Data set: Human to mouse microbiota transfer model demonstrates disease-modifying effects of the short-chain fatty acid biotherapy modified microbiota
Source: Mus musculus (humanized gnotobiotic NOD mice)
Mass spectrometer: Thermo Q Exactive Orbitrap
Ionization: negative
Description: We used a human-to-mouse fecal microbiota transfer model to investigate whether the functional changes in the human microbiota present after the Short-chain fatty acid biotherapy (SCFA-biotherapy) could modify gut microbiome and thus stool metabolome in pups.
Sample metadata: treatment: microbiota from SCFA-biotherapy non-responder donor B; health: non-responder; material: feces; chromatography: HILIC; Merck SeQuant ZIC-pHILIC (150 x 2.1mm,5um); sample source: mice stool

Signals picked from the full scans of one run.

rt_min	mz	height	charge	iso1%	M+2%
10.50	224.9839	5.8e5	-	-	-
10.50	399.1505	4.9e5	-	-	-
10.50	289.1652	4.6e5	-	-	-
10.50	377.1069	3.6e5	-	-	-
10.52	283.0938	3.2e6	1	16	-
10.52	181.5719	1.1e6	-	-	-
10.52	134.0488	9.6e5	-	-	-
10.52	180.0442	9.3e5	-	-	-
10.52	152.0020	8.9e5	-	-	-
10.52	287.1015	4.6e5	-	-	-
10.52	246.9890	4.3e5	-	-	-
10.53	396.1884	1.8e6	-	-	-
10.53	478.1128	1.3e6	-	-	-
10.53	307.0493	7.5e5	-	-	-
10.53	191.0197	4.5e5	-	-	-
10.53	209.0453	4.2e5	-	-	-
10.53	258.1455	3.7e5	-	-	-
10.53	134.0538	3.5e5	-	-	-
10.55	127.0398	1.4e6	-	-	-
10.55	325.1037	9.1e5	-	-	-
10.55	368.1454	5.1e5	-	-	-
10.55	464.1335	4.2e5	-	-	-
10.55	339.1552	4.0e5	-	-	-
10.55	116.0715	3.4e5	-	-	-
10.56	202.0718	2.4e6	-	-	-
10.56	114.0194	1.6e6	-	-	-
10.56	204.0511	1.1e6	-	-	-
10.56	201.0512	9.7e5	-	-	-
10.56	172.0250	8.1e5	-	-	-
10.56	225.0301	5.3e5	-	-	-
10.56	249.0873	5.1e5	-	-	-
10.56	391.1228	4.4e5	-	-	-
10.56	430.0652	4.0e5	-	-	-
10.56	216.0595	3.5e5	-	-	-
10.56	315.1202	3.4e5	-	-	-
10.58	345.0799	1.1e6	-	-	-
10.58	245.0777	5.9e5	-	-	-
10.58	364.1264	4.7e5	-	-	-
10.58	186.0406	4.6e5	-	-	-
10.58	227.0922	4.3e5	-	-	-
10.58	318.1189	4.1e5	-	-	-
10.58	356.1464	4.0e5	-	-	-
10.58	248.0175	3.9e5	-	-	-
10.58	427.1281	3.2e5	-	-	-
10.58	332.0976	3.1e5	-	-	-
10.59	248.1127	8.1e5	-	-	-
10.59	166.9572	7.4e5	-	-	-
10.59	227.0387	5.0e5	-	-	-
10.59	135.0450	3.5e5	-	-	-
10.61	239.1033	5.8e5	-	-	-
10.61	121.0405	5.2e5	-	-	-
10.61	346.1137	4.5e5	-	-	-
10.61	322.1141	4.2e5	-	-	-
10.61	359.1458	3.7e5	-	-	-
10.61	140.9780	3.7e5	-	-	-
10.61	180.0522	3.2e5	-	-	-
10.61	217.0819	3.0e5	-	-	-
10.62	149.0452	1.8e6	-	-	-
10.62	87.0087	8.1e5	-	-	-
10.62	255.0981	7.5e5	-	-	-
10.62	161.0334	6.5e5	-	-	-
10.62	227.1033	5.6e5	-	-	-
10.62	209.1027	5.1e5	-	-	-
10.62	278.0769	4.6e5	-	-	-
10.62	275.1131	3.6e5	-	-	-
10.64	262.0356	6.0e5	-	-	-
10.64	369.1410	3.9e5	-	-	-
10.64	242.0771	3.9e5	-	-	-
10.65	243.1236	1.8e6	-	-	-
10.65	370.0594	1.4e6	-	-	-
10.65	165.0661	9.9e5	-	-	-
10.65	140.0544	9.8e5	-	-	-
10.65	199.0718	5.7e5	-	-	-
10.65	279.1091	3.8e5	-	-	-
10.65	406.1328	3.8e5	-	-	-
10.67	237.0612	2.6e6	-	-	-
10.67	167.0018	6.4e5	-	-	-
10.67	96.9696	5.9e5	-	-	-
10.67	188.9390	5.1e5	-	-	-
10.67	257.1023	4.7e5	-	-	-
10.67	354.0825	3.8e5	-	-	-
10.68	237.0984	2.8e6	-	-	-
10.68	530.1505	2.4e6	-	-	-
10.68	185.0567	1.1e6	-	-	-
10.68	221.0121	7.2e5	-	-	-
10.68	103.0399	4.9e5	-	-	-
10.68	476.0852	4.1e5	-	-	-
10.70	238.0721	3.1e6	-	-	-
10.70	303.0716	1.8e6	-	-	-
10.70	242.1126	1.2e6	-	-	-
10.70	376.1607	1.1e6	-	-	-
10.71	339.0718	1.6e6	-	-	-
10.71	205.0350	1.3e6	-	-	-
10.71	258.0611	1.2e6	-	-	-
10.71	368.0980	1.0e6	-	-	-
10.73	180.9810	3.1e6	-	-	-
10.73	306.1193	1.4e6	-	-	-
10.73	248.0774	9.4e5	-	-	-
10.73	293.1137	7.0e5	-	-	-
10.73	270.0448	6.3e5	-	-	-
10.74	239.0227	1.3e6	-	-	-
10.74	120.0500	1.1e6	-	-	-
10.76	432.0598	1.9e6	-	-	-
10.76	162.0770	1.1e6	-	-	-
10.76	184.0975	9.7e5	-	-	-
10.76	266.1028	7.9e5	-	-	-
10.77	151.0397	1.7e6	-	-	-
10.77	243.0173	1.2e6	-	-	-
10.77	197.0563	1.1e6	-	-	-
10.77	180.0662	1.0e6	-	-	-
10.77	206.1229	9.2e5	-	-	-
10.77	128.0713	5.6e5	-	-	-
10.77	130.0506	4.8e5	-	-	-
10.79	308.0806	1.8e6	-	-	-
10.79	384.0928	1.1e6	-	-	-
10.79	144.0451	1.1e6	-	-	-
10.79	123.0557	7.8e5	-	-	-
10.79	92.0655	7.2e5	-	-	-
10.79	119.0499	5.4e5	-	-	-
10.80	94.9804	2.1e6	-	-	-
10.80	141.0303	1.4e6	-	-	-
10.80	642.1323	1.3e6	-	-	-
10.80	215.0827	8.7e5	-	-	-
10.80	217.0352	8.4e5	-	-	-
10.82	438.1035	2.4e6	-	-	-
10.82	307.0656	2.0e6	-	-	-
10.82	428.1182	1.5e6	-	-	-
10.82	188.1005	1.3e6	-	-	-
10.82	333.1300	9.8e5	-	-	-
10.82	140.0431	8.2e5	-	-	-
10.82	140.0493	5.6e5	-	-	-
10.83	268.0198	2.8e6	-	-	-
10.83	398.0545	2.0e6	-	-	-
10.83	272.1253	1.8e6	-	-	-
10.83	134.0608	1.7e6	-	-	-
10.83	215.0922	1.3e6	-	-	-
10.83	220.0826	9.9e5	-	-	-
10.83	125.8996	9.8e5	-	-	-
10.83	155.0097	5.2e5	-	-	-
10.85	187.0609	2.9e6	-	-	-
10.85	147.0318	2.7e6	-	-	-
10.85	169.0503	2.5e6	-	-	-
10.85	135.0660	2.0e6	-	-	-
10.85	389.1551	1.7e6	-	-	-
10.85	244.0190	1.6e6	-	-	-
10.85	434.0752	1.5e6	-	-	-
10.85	339.0918	9.6e5	-	-	-
10.85	195.0331	8.7e5	-	-	-
10.85	305.1076	7.7e5	-	-	-
10.86	351.0550	1.7e6	-	-	-
10.86	496.1074	1.7e6	-	-	-
10.86	153.0288	1.2e6	-	-	-
10.86	264.0737	1.0e6	-	-	-
10.86	145.0502	9.3e5	-	-	-
10.86	255.1096	9.2e5	-	-	-
10.86	318.0825	9.1e5	-	-	-
10.86	190.0719	7.0e5	-	-	-
10.88	171.1024	1.3e6	-	-	-
10.88	457.0625	1.1e6	-	-	-
10.88	312.1084	8.8e5	-	-	-
10.88	128.0715	8.4e5	-	-	-
10.88	96.9597	7.7e5	-	-	-
10.88	285.1092	7.4e5	-	-	-
10.88	118.0293	7.2e5	-	-	-
10.88	136.0343	6.3e5	-	-	-
10.89	289.0555	2.0e6	-	-	-
10.89	325.1147	7.7e5	-	-	-
10.91	152.5328	2.6e6	-	-	-
10.91	220.0719	1.2e6	-	-	-
10.91	192.9976	1.2e6	-	-	-
10.91	213.0406	1.1e6	-	-	-
10.91	403.1232	6.3e5	-	-	-
10.92	183.0297	3.0e6	-	-	-
10.92	299.1363	2.2e6	-	-	-
10.92	194.0930	1.4e6	-	-	-
10.92	433.0882	9.4e5	-	-	-
10.92	363.1287	9.3e5	-	-	-
10.92	218.1110	7.7e5	-	-	-
10.92	384.0927	6.0e5	-	-	-
10.92	292.0819	6.0e5	-	-	-
10.92	115.0035	5.9e5	-	-	-
10.92	125.0242	5.9e5	-	-	-
10.92	189.0766	5.5e5	-	-	-
10.94	206.0826	1.6e6	-	-	-
10.94	166.0544	1.4e6	-	-	-
10.94	93.0449	1.1e6	-	-	-
10.94	341.0869	9.0e5	-	-	-
10.94	227.0409	8.9e5	-	-	-
10.94	225.1607	7.6e5	-	-	-
10.94	398.1078	7.5e5	-	-	-
10.94	436.1237	7.5e5	-	-	-
10.94	260.1135	7.1e5	-	-	-
10.94	127.0398	6.7e5	-	-	-
10.94	223.0822	6.4e5	-	-	-
10.94	351.1554	5.4e5	-	-	-
10.94	255.0504	5.4e5	-	-	-
10.94	117.0192	4.7e5	-	-	-
10.94	384.1287	4.3e5	-	-	-
10.95	274.0929	3.1e6	-	-	-
10.95	563.1391	3.0e6	1	26	-
